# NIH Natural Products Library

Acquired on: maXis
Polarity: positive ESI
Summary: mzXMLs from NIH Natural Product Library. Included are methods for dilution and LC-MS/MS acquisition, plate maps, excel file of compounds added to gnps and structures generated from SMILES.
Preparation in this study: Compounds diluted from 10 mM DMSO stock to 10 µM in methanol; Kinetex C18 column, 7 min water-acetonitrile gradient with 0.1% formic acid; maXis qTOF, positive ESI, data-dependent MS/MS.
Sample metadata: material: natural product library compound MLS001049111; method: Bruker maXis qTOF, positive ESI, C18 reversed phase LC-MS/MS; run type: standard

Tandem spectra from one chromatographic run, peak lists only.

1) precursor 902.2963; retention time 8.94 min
257.122;67,
285.109;77,
303.124;62,
335.207;55,
342.176;70,
349.127;100,
367.136;96,
782.546;65,
899.615;69,
900.575;62

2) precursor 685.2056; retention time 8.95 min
161.020;60,
219.083;58,
239.102;69,
304.343;60,
341.029;61,
365.226;57,
461.259;61,
470.340;57,
530.356;100,
683.422;81

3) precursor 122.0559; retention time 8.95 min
103.957;18,
105.043;7,
106.066;100,
106.113;5,
107.073;49

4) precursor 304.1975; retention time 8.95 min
171.012;20,
201.097;18,
205.136;24,
212.236;100,
213.236;24,
230.876;26,
261.120;27,
272.058;28,
272.100;23,
289.169;23

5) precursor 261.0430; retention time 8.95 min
135.181;49,
164.064;85,
245.109;77,
248.088;91,
249.114;17,
249.142;68,
259.122;100,
259.132;66

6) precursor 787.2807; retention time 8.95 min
122.098;80,
226.949;77,
279.084;89,
297.096;60,
503.282;82,
618.408;63,
727.525;86,
728.513;100,
785.466;53,
785.548;71

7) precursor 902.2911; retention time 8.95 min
226.948;68,
285.109;48,
296.165;47,
303.118;48,
314.169;60,
331.118;56,
349.133;74,
841.576;43,
899.568;46,
900.580;100

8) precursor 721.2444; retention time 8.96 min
221.078;91,
226.949;55,
267.081;50,
268.094;43,
279.153;51,
285.094;59,
609.370;52,
661.462;71,
685.433;74,
719.468;100

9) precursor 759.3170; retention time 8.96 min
173.081;39,
221.081;40,
226.954;36,
299.063;40,
359.031;37,
475.231;40,
587.373;47,
647.439;81,
648.451;57,
757.542;100

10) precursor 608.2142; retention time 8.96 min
191.147;50,
316.055;33,
317.052;43,
319.028;41,
335.070;59,
336.067;53,
564.275;48,
565.262;100,
565.301;31,
567.271;32

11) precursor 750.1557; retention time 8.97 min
387.208;6,
655.316;6,
693.349;21,
694.348;11,
695.347;9,
709.381;100,
710.385;42,
711.380;48,
712.383;16,
713.375;5

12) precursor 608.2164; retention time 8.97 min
301.024;51,
317.051;62,
319.030;61,
333.067;56,
335.062;100,
336.073;54,
564.280;94,
565.261;88,
566.276;77,
605.422;67

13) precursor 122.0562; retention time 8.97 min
106.065;100,
107.074;50,
108.079;17,
120.079;20

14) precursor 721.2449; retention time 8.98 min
158.965;52,
221.084;66,
226.948;54,
239.088;41,
243.943;34,
247.059;34,
265.074;32,
267.083;74,
685.437;73,
719.469;100

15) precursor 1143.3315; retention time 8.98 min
167.141;42,
219.178;100,
226.953;72,
265.967;50,
281.064;40,
285.032;45,
392.704;42,
393.197;40,
729.267;50,
1141.728;47

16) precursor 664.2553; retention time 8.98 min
216.137;34,
226.165;28,
260.130;51,
278.139;31,
279.146;28,
311.288;53,
550.360;45,
552.351;49,
662.421;28,
662.492;100

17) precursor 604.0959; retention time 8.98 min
191.142;27,
299.026;48,
315.057;86,
317.049;39,
333.066;100,
335.066;30,
563.269;98,
564.270;33,
565.270;71,
566.270;35

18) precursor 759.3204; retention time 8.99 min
216.922;88,
299.054;72,
300.053;60,
352.898;53,
426.225;55,
467.336;62,
517.307;100,
647.450;79,
693.502;56,
757.493;66

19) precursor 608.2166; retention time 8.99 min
219.092;34,
283.263;24,
315.055;37,
316.066;33,
317.058;100,
333.068;50,
335.065;60,
564.275;33,
565.271;53,
605.418;40

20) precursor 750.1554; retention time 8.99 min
631.426;5,
653.323;7,
693.353;16,
694.352;9,
695.349;13,
709.380;100,
710.384;52,
711.380;53,
712.379;20,
713.386;4

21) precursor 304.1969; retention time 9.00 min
165.161;18,
212.238;100,
213.874;10,
233.084;15,
247.127;22,
253.032;12,
263.090;13,
275.150;16,
277.108;13

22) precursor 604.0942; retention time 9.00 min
299.026;33,
315.053;77,
316.059;22,
317.041;37,
333.069;100,
334.070;34,
335.068;73,
563.271;75,
564.272;32,
565.275;56

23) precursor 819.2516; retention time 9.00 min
231.100;48,
259.095;100,
283.114;46,
305.103;54,
323.114;80,
647.375;67,
759.485;57,
760.505;60,
815.539;48,
817.558;63

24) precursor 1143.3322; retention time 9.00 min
158.960;58,
175.949;44,
226.950;100,
265.997;49,
357.142;49,
362.960;45,
421.146;52,
425.126;44,
430.913;62,
498.905;59

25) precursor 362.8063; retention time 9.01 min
121.097;43,
158.963;100,
178.953;30,
269.300;42,
356.329;22,
357.893;16,
360.118;35,
360.920;23,
361.169;34

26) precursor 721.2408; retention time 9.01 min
136.112;37,
137.107;23,
158.969;69,
181.081;27,
221.080;58,
226.950;33,
267.086;34,
362.932;31,
685.419;40,
719.466;100

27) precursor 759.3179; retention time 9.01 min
122.095;53,
158.968;60,
175.127;67,
216.918;58,
299.062;100,
535.326;58,
648.449;62,
757.010;58,
757.490;62,
757.554;67

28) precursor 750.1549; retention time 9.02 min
631.429;4,
693.349;22,
694.353;11,
695.347;16,
696.351;4,
709.380;100,
710.383;49,
711.380;50,
712.383;20,
713.381;5

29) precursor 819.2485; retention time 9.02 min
226.952;51,
259.095;95,
277.104;57,
287.089;50,
305.102;82,
323.106;82,
759.496;51,
761.515;57,
816.559;69,
817.559;100

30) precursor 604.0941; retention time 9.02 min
191.141;24,
299.025;27,
315.057;30,
317.041;31,
333.066;100,
335.069;21,
521.218;21,
563.273;79,
564.266;33,
602.476;19
